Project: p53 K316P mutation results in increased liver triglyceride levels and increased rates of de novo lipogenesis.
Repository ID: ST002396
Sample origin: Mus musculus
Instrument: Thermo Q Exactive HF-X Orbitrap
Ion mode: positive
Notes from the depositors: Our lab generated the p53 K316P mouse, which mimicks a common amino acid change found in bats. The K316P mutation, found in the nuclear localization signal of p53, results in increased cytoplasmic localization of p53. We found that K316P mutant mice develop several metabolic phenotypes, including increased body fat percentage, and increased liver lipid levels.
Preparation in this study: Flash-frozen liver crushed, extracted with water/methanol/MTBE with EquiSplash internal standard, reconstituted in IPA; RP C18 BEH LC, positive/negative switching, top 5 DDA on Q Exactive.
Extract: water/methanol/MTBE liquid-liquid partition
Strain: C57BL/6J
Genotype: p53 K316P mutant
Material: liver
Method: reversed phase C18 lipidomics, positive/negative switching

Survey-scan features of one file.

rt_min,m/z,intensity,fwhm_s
8.77,826.5959,5.1e6,9
8.77,595.4723,3.8e6,8
8.77,883.5344,2.9e6,8
8.77,920.5389,2.5e6,7
8.77,989.5449,1.9e6,8
8.77,669.4868,1.6e6,7
8.79,704.5216,2.0e7,8
8.79,597.4876,1.7e7,9
8.79,1590.0480,3.1e6,14
8.79,792.4937,3.1e6,7
8.79,900.5608,3.0e6,5
8.79,760.4869,2.8e6,5
8.79,838.5941,2.5e6,5
8.79,905.5158,2.2e6,7
8.82,1592.0695,2.7e7,8
8.82,776.5200,1.6e7,7
8.82,1614.0414,7.4e6,9
8.82,728.5227,5.0e6,11
8.82,1516.0393,4.2e6,4
8.82,1501.0114,3.1e6,5
8.82,822.5626,2.8e6,9
8.82,590.4820,2.2e6,16
8.82,1508.0701,1.9e6,5
8.84,784.4878,2.2e7,8
8.84,1524.0068,2.0e7,5
8.84,1534.0841,1.7e7,9
8.84,1632.1006,6.9e6,7
8.84,1545.9850,4.5e6,5
8.86,1542.0535,2.8e7,7
8.86,1565.0340,1.2e7,5
8.86,800.4612,4.2e6,8
8.88,1582.0830,1.2e7,5
8.88,723.5408,9.8e6,8
8.88,743.4616,8.6e6,8
8.88,1481.1066,5.0e6,5
8.88,1607.0859,3.7e6,9
8.88,1185.8429,2.5e6,39
8.88,872.7704,1.3e6,5
8.91,774.5643,1.5e7,8
8.91,880.5820,6.9e6,7
8.91,842.5105,6.7e6,7
8.91,1608.0976,6.5e6,5
8.91,796.5488,4.1e6,5
8.91,816.5528,3.5e6,8
8.91,445.3675,2.4e6,8
8.91,790.5751,2.2e6,5
8.93,1510.0852,2.1e7,9
8.93,878.5656,9.8e6,7
8.93,800.5791,2.7e6,7
8.95,742.5375,1.4e7,7
8.95,602.5124,8.0e6,11
8.95,1194.8181,7.3e6,8
8.95,243.2876,5.2e6,157
8.95,798.5627,4.2e6,5
8.97,562.5190,2.3e7,8
8.97,1637.1382,1.6e7,19
8.97,844.5245,1.5e7,8
8.97,1568.0668,8.3e6,15
8.97,834.5303,6.9e6,13
8.97,1572.1046,4.3e6,8
8.97,1462.0777,4.0e6,5
9.00,1594.0860,2.8e7,7
9.00,1486.0870,2.8e7,7
9.00,1598.1206,2.3e7,7
9.00,1548.0979,1.3e7,8
9.00,1647.0503,1.1e7,7
9.00,1662.1507,1.0e7,7
9.00,881.5134,8.7e6,11
9.00,1617.0669,4.0e6,8
9.02,859.5330,2.7e7,7
9.02,218.6884,1.0e7,12
9.02,1688.0817,4.6e6,7
9.02,1668.0395,3.1e6,5
9.04,876.5585,2.4e7,8
9.04,1719.0608,9.1e6,7
9.04,1624.1377,8.7e6,5
9.04,1665.0935,8.6e6,8
9.04,1692.1158,5.4e6,5
9.06,1544.0679,2.0e7,13
9.06,1574.1187,9.8e6,11
9.06,1597.0271,8.2e6,11
9.06,1091.7642,4.0e6,234
9.06,313.2735,3.5e6,11
9.08,885.5480,1.9e7,9
9.08,902.5751,1.8e7,8
9.08,1642.1012,4.3e6,5
9.11,1494.0545,2.4e7,5
9.11,1518.0511,2.1e7,5
9.11,1476.0080,1.3e7,5
9.11,1623.0493,9.6e6,5
9.11,760.4873,8.5e6,7
9.11,907.5306,6.5e6,8
9.11,1534.0798,4.2e6,13
9.11,1526.0216,3.4e6,5
9.13,621.4870,2.8e7,7
9.13,794.5085,1.0e7,7
9.13,883.6059,6.0e6,12
9.13,1543.0510,4.3e6,7
9.13,719.4645,3.5e6,7
9.15,844.5868,8.6e6,7
9.15,1593.0711,3.4e6,13
9.15,1574.0196,2.3e6,11
9.17,820.5250,1.7e7,12
9.17,835.5320,8.1e6,8
9.17,745.4772,6.4e6,11
9.17,826.5942,4.3e6,17
9.17,1578.5877,4.0e6,4
9.20,814.5369,2.0e7,8
9.20,882.6006,1.2e7,12
9.20,673.5201,7.2e6,8
9.20,852.5588,6.2e6,7
9.20,861.5492,5.5e6,11
9.20,1591.5916,5.3e6,5
9.20,520.3400,5.2e6,7
9.20,502.3287,3.6e6,16
9.22,750.5069,1.5e7,8
9.22,878.5743,7.8e6,8
9.22,1551.0180,2.1e6,11
9.24,609.4878,8.4e6,8
9.24,1664.1666,4.4e6,7
9.24,883.5310,3.3e6,9
9.26,1528.0360,1.8e7,7
9.26,810.5273,1.4e7,12
9.26,1496.0655,9.7e6,8
9.26,1524.1042,9.7e6,7
9.26,816.5903,8.9e6,5
9.26,1569.0638,7.7e6,8
9.26,721.5850,7.1e6,7
9.26,1472.1283,6.5e6,5
9.26,1532.0684,5.9e6,7
9.26,1568.0510,4.4e6,11
9.26,650.5217,3.8e6,7
9.26,1518.0492,2.9e6,7
9.26,1649.0625,2.6e6,5
9.28,858.6004,2.4e7,8
9.28,1577.1405,1.8e7,7
9.28,776.5218,1.7e7,8
9.28,790.5362,1.7e7,8
9.28,1478.0211,1.4e7,5
9.28,718.5376,1.2e7,8
9.28,635.5039,1.1e7,7
9.28,736.4880,5.2e6,7
9.28,855.5699,3.9e6,12
9.28,337.2734,2.6e6,8
9.28,338.3415,2.2e6,5
9.30,816.5509,9.5e6,5
9.30,1502.0218,9.1e6,7
9.30,1558.0884,4.1e6,5
9.30,822.5986,4.0e6,9
9.30,240.2320,3.9e6,9
9.30,1511.0312,3.2e6,5
9.30,428.2843,1.9e6,8
9.33,1521.0721,1.2e7,20
9.35,779.5399,1.8e7,7
9.35,1592.1589,1.2e7,5
9.35,339.2892,8.5e6,5
9.35,1494.0527,4.7e6,5
9.37,1570.0871,2.1e7,5
9.37,1600.1336,1.7e7,7
9.37,1544.0687,9.7e6,7
9.37,845.5300,5.2e6,5
9.41,218.6836,1.3e7,13
9.41,201.7666,5.4e6,12
9.44,613.5189,7.1e6,13
9.44,812.5297,4.8e6,17
9.48,1652.0987,1.3e7,9
9.48,1553.1284,8.2e6,11
9.50,1634.1142,2.6e7,8
9.50,1602.1511,2.3e7,8
9.50,1636.6281,1.7e7,5
9.50,1639.5913,1.5e7,6
9.50,1660.1294,1.4e7,6
9.50,1641.6007,1.0e7,9
9.50,1586.1162,9.3e6,16
9.50,1663.1386,5.4e6,5
9.52,780.5529,2.7e7,9
9.52,870.5415,1.7e7,6
9.52,769.4766,1.3e7,6
9.52,1690.1823,1.2e7,5
9.52,1623.1175,1.1e7,6
9.52,368.4250,7.1e6,8
9.52,1611.1176,5.4e6,6
9.54,752.5219,2.3e7,5
9.54,611.5035,1.2e7,5
9.54,810.5284,1.0e7,8
9.54,811.5329,9.3e6,6
9.54,574.4912,6.2e6,9
9.54,1090.7596,4.5e6,10
9.57,778.5372,1.8e7,8
9.57,836.6021,1.8e7,12
9.57,714.5067,1.6e7,10
9.57,776.5804,9.7e6,5
9.59,1596.1004,2.9e7,5
9.59,1504.0381,1.4e7,6
9.59,1622.1134,8.8e6,6
9.59,1520.0710,8.5e6,4
9.59,1560.1004,5.2e6,6
9.59,243.2875,4.4e6,8
9.61,354.2790,1.3e7,8
9.61,866.6276,9.1e6,5
